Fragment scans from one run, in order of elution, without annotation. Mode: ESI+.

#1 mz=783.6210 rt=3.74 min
MZ;Int.
133.098;34
135.116;83
145.101;39
147.115;40
159.116;47
161.129;47
173.129;33
175.111;44
175.147;52
177.130;52
189.163;42
199.143;35
203.144;45
203.179;69
211.145;55
215.178;58
227.183;42
229.157;63
231.165;35
245.192;49
246.184;47
260.197;42
274.218;38
297.220;38
321.256;116
339.269;265
340.270;65
356.293;1000
357.295;241
358.303;69
373.282;49
374.304;366
375.309;121
389.263;45
392.314;662
393.319;188

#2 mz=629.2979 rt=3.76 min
MZ;Int.
109.090;96
183.090;114
197.109;133
226.084;112
227.120;105
243.085;93
252.124;79
255.063;86
255.141;89
273.125;161
279.144;89
281.127;89
282.131;91
283.137;86
299.140;695
300.149;110
305.115;91
341.148;266
342.141;119
343.170;89
346.151;93
377.163;79
420.193;96
455.249;228
462.212;91
468.207;86
481.216;103
483.232;140
496.249;84
497.253;112
498.253;128
509.246;191
541.332;79
550.749;114
588.287;93
629.299;1000

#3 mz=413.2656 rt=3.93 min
MZ;Int.
79.053;39
83.084;80
87.079;34
90.947;37
95.083;69
119.084;47
123.112;39
135.114;30
144.095;37
147.120;26
149.130;32
161.128;40
173.132;47
196.127;41
205.173;37
212.157;37
215.138;26
223.166;26
297.241;41
298.812;29
299.103;37
337.280;34
341.253;30
358.283;30
359.242;40
367.207;26
384.212;32
392.734;39
393.242;36
393.754;30
395.276;30
397.304;28
410.314;30
411.223;57
411.332;40
413.268;1000

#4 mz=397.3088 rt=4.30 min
MZ;Int.
81.068;99
82.073;107
91.055;107
105.069;92
107.083;92
109.101;84
117.070;103
127.103;95
131.083;210
145.100;172
146.107;84
147.113;206
153.124;99
159.115;115
161.130;88
163.143;130
170.106;92
187.147;84
195.022;92
199.144;92
222.003;88
241.192;95
242.199;99
262.137;95
287.215;115
289.210;145
301.202;107
303.224;126
304.237;176
307.103;99
333.228;156
336.133;111
378.197;88
379.329;115
395.292;153
397.313;1000

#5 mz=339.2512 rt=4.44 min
MZ;Int.
95.054;123
99.036;73
105.082;92
110.093;123
115.051;77
134.995;119
135.076;104
164.078;85
164.147;69
213.137;81
219.062;81
231.114;112
258.004;96
265.006;96
267.086;100
271.125;85
298.271;73
299.093;85
324.231;108
337.098;92
337.236;146
337.277;65
339.256;1000

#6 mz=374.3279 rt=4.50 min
MZ;Int.
79.053;32
83.046;38
84.073;42
123.113;42
131.085;34
136.929;34
139.082;26
141.036;41
159.120;45
164.117;41
165.020;39
172.957;34
176.150;31
177.160;44
193.114;34
205.046;47
208.133;31
213.164;35
227.042;42
235.105;38
243.209;31
245.230;32
254.202;32
255.230;875
255.735;35
256.235;150
295.120;39
295.257;45
317.193;31
321.257;31
332.262;47
342.089;32
355.256;35
357.294;74
372.301;31
374.327;1000

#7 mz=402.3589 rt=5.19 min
MZ;Int.
283.264;759
284.267;120
402.359;1000

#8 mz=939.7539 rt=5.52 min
MZ;Int.
321.210;199
322.215;34
339.221;935
340.225;238
345.239;63
355.215;43
357.231;1000
358.234;228
359.236;33
375.243;434
376.249;89
639.489;814
640.491;298
641.489;34

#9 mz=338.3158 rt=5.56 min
MZ;Int.
76.037;9
95.084;6
107.086;9
126.066;6
139.076;6
175.148;6
243.022;6
245.220;5
254.282;9
268.299;174
269.301;24
269.712;6
336.244;10
336.302;155
338.315;1000

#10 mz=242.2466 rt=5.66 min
MZ;Int.
93.069;90
172.135;94
179.017;124
242.249;1000

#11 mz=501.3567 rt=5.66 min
MZ;Int.
87.039;54
91.057;51
119.046;27
164.156;56
212.101;34
214.115;44
215.184;35
221.112;25
223.100;47
229.205;51
231.206;51
233.153;30
245.113;24
247.146;37
269.218;37
288.278;42
321.227;32
331.222;29
345.228;30
346.240;41
352.238;49
353.264;34
356.704;46
361.171;35
364.170;35
365.248;25
383.290;35
387.230;46
392.248;30
433.311;30
454.409;59
466.223;27
499.260;29
499.334;100
499.378;39
501.356;1000

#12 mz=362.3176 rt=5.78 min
MZ;Int.
106.063;20
115.050;29
124.042;23
124.086;25
126.065;58
129.141;32
135.113;22
139.074;67
140.081;48
147.104;28
149.071;26
152.077;65
153.080;19
163.147;22
186.900;21
189.005;17
205.146;22
221.027;19
222.163;24
233.151;23
265.040;19
283.157;19
292.300;39
294.312;117
295.324;19
296.328;24
327.227;22
328.176;31
331.194;26
345.237;22
347.306;32
348.114;29
351.966;27
360.294;28
360.373;24
362.318;1000

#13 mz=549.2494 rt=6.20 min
MZ;Int.
233.106;37
272.138;51
354.150;35
362.140;32
374.148;34
375.169;40
376.170;33
377.177;45
389.176;90
390.182;81
391.193;66
392.199;46
403.191;54
404.198;47
405.205;204
406.214;89
418.179;32
419.192;96
419.220;80
420.187;47
420.233;71
421.233;126
422.249;85
432.193;44
433.201;180
434.218;67
447.218;123
448.224;54
461.193;61
462.202;38
475.206;92
493.258;167
505.220;37
521.260;177
522.260;57
549.250;1000

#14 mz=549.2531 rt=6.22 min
MZ;Int.
98.984;47
337.043;47
374.140;63
375.159;56
376.156;66
377.167;47
388.178;83
389.178;87
390.175;93
391.194;287
392.201;76
404.200;139
405.210;309
417.170;79
418.167;49
419.186;87
419.221;63
420.231;141
421.239;167
423.240;49
433.203;206
434.209;109
447.210;60
448.231;149
449.228;91
450.240;59
461.197;131
462.196;116
475.219;106
476.222;49
478.233;81
493.265;183
494.260;119
521.250;163
522.255;184
549.251;1000

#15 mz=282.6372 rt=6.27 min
MZ;Int.
82.071;74
128.062;77
143.063;80
157.090;89
165.072;74
169.988;98
179.063;153
184.068;89
188.123;86
192.070;95
194.086;110
199.085;160
200.081;160
203.099;98
206.084;150
207.086;175
208.102;135
209.104;107
214.081;178
215.105;334
221.089;80
222.114;325
226.097;74
229.118;68
235.102;89
241.121;276
247.242;95
252.122;1000
253.121;169
259.084;74
259.129;104
264.126;144
274.149;135

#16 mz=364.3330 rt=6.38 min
MZ;Int.
95.054;43
118.067;38
124.052;184
124.086;48
126.062;28
128.981;29
138.072;48
139.072;131
140.082;37
166.141;28
171.115;34
178.093;38
244.991;29
294.099;34
294.309;68
296.336;32
297.342;29
336.348;60
336.689;52
364.332;1000

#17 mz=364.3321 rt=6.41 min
MZ;Int.
97.098;27
124.046;18
125.047;29
126.065;39
127.060;20
135.111;12
139.074;263
153.990;20
157.974;13
159.008;20
165.108;18
169.959;27
180.186;31
187.007;17
193.005;21
196.000;18
207.991;17
217.019;23
221.146;14
268.091;27
277.053;20
295.314;19
296.333;30
297.327;24
299.192;18
303.294;28
308.289;26
317.183;16
336.304;27
336.337;13
362.255;18
364.333;1000

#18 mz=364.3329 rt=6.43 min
MZ;Int.
124.049;105
125.056;39
126.063;90
130.061;66
139.075;44
142.976;63
148.987;71
173.010;51
192.982;41
193.025;61
206.996;54
223.078;44
245.142;32
251.046;51
294.320;41
296.331;144
336.332;59
337.334;41
337.730;59
337.975;37
360.996;51
362.344;39
364.334;1000

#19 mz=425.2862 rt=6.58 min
MZ;Int.
104.055;116
115.019;80
119.080;148
120.081;96
137.093;52
143.086;104
157.006;64
165.081;100
166.081;76
199.089;88
209.013;100
227.106;116
305.105;60
326.156;96
354.200;72
380.331;72
382.348;68
425.287;1000

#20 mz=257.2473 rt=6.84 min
MZ;Int.
81.072;87
83.051;76
85.096;166
89.057;87
97.061;188
103.073;69
105.069;90
125.086;61
126.096;76
131.106;94
135.116;83
159.137;76
257.249;1000

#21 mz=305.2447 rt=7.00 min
MZ;Int.
81.070;71
109.091;33
121.100;61
151.148;38
171.113;38
176.116;40
179.185;52
207.051;33
215.174;36
216.089;61
222.012;36
248.155;54
303.241;100
305.247;1000

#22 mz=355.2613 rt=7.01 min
MZ;Int.
79.020;404
81.067;1000
95.084;404
96.990;544
97.098;509
107.051;544
126.035;333
127.041;474
155.145;281
161.128;456
163.151;579
165.164;456
170.062;351
172.166;544
184.030;316
184.075;404
187.151;368
189.127;509
193.166;404
195.096;649
195.170;509
205.201;333
210.128;316
225.111;281
247.242;351
251.170;281
254.140;421
291.284;439
291.311;439
295.106;298
310.319;649
313.296;456
328.371;193
335.254;456
353.198;456
355.257;456

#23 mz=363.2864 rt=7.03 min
MZ;Int.
111.121;25
119.087;20
125.131;35
126.071;25
136.955;27
179.115;22
239.038;30
241.170;17
251.054;15
339.162;18
347.331;17
358.974;14
360.928;21
361.313;12
361.426;13
363.285;1000

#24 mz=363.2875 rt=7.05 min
MZ;Int.
82.023;34
97.064;19
97.100;23
149.129;31
162.104;12
164.056;20
262.236;28
270.092;35
301.252;20
345.220;30
359.137;11
361.266;23
363.284;1000

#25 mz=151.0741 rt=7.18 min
MZ;Int.
95.082;42
105.069;150
108.056;101
110.071;56
121.052;63
151.077;1000

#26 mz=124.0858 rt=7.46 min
MZ;Int.
83.060;161
102.954;69
124.087;1000

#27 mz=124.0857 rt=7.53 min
MZ;Int.
81.069;57
83.056;62
84.958;40
124.085;1000

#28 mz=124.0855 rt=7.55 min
MZ;Int.
97.004;68
107.012;54
124.086;1000

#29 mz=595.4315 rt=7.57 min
MZ;Int.
83.084;15
93.066;8
123.079;8
133.098;8
142.935;10
149.133;9
151.072;22
161.133;12
179.139;8
203.135;10
279.230;14
299.078;7
310.309;9
316.201;42
317.209;14
330.143;8
391.352;7
416.360;42
417.367;31
418.361;8
429.364;10
475.383;9
514.389;7
557.464;13
558.461;12
559.469;10
560.492;8
575.461;11
579.450;9
580.430;8
581.451;8
592.428;20
592.502;12
593.273;9
593.416;115
595.432;1000

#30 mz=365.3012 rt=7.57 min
MZ;Int.
85.097;53
105.061;91
121.101;72
122.062;83
123.079;64
123.113;36
159.021;58
163.068;39
235.145;83
251.085;58
275.162;44
275.198;58
321.150;66
336.888;78
365.299;1000

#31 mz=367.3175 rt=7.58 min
MZ;Int.
365.304;101
367.318;1000

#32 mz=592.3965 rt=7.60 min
MZ;Int.
123.080;57
138.066;32
150.066;211
151.074;826
152.080;122
164.081;37
175.075;50
191.106;129
227.115;47
242.138;44
273.159;46
274.164;33
289.154;38
301.154;520
302.159;171
311.296;35
416.365;1000
417.368;305
482.381;44
589.449;89
590.467;50

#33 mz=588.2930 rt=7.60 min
MZ;Int.
95.086;39
120.077;40
123.078;48
128.060;37
150.067;83
151.075;396
185.070;57
191.108;95
197.115;36
201.141;57
211.082;41
213.103;64
213.139;59
214.145;40
227.117;72
241.130;61
242.138;34
259.144;43
271.108;41
271.145;34
273.123;81
273.158;103
274.129;35
286.136;60
288.148;201
299.142;211
300.141;69
301.154;1000
302.161;161
416.367;495
417.372;75
585.278;38
585.410;61
585.490;95
586.276;158
588.292;157

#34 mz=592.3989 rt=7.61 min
MZ;Int.
150.068;45
151.074;362
152.080;46
175.074;42
191.107;42
217.087;32
301.154;303
302.159;126
316.204;36
416.365;1000
417.368;295
482.379;36
589.302;43
589.443;76
590.455;63

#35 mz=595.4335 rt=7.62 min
MZ;Int.
81.072;27
83.083;47
123.079;55
123.112;25
128.059;33
145.100;56
150.066;108
151.074;608
152.080;113
159.030;33
175.072;100
177.088;35
191.108;78
216.061;38
216.081;28
217.088;36
275.158;28
291.091;31
301.187;28
311.298;28
312.306;26
316.199;95
355.065;29
416.364;833
417.371;238
418.377;57
441.374;29
442.381;33
447.408;30
482.379;60
540.369;26
577.481;37
592.393;48
592.457;114
593.416;179
595.433;1000

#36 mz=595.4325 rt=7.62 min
MZ;Int.
83.082;40
95.078;35
98.106;46
121.100;33
123.077;35
137.127;30
150.067;66
151.073;440
163.073;38
175.064;36
175.076;42
189.129;44
191.106;62
217.078;51
218.091;32
221.189;35
311.302;32
316.204;61
318.214;39
347.303;30
405.374;30
416.366;684
417.370;251
418.374;46
458.398;30
463.351;31
482.372;58
483.365;32
557.479;31
559.467;43
573.466;46
591.463;35
592.387;30
592.461;37
593.426;167
595.430;1000

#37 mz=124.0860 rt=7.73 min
MZ;Int.
83.057;102
124.087;1000

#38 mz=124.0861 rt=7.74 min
MZ;Int.
123.091;95
123.114;118
124.038;149
124.086;1000

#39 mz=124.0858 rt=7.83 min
MZ;Int.
83.058;153
124.087;1000

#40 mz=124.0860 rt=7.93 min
MZ;Int.
83.060;224
124.086;1000

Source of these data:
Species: Homo sapiens
Instrument: maXis
Method: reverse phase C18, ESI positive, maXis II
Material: feces
Extract: methanol-water (1:1)
Clinical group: healthy
Data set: twin study
Keywords: fecal, NAFLD, twins
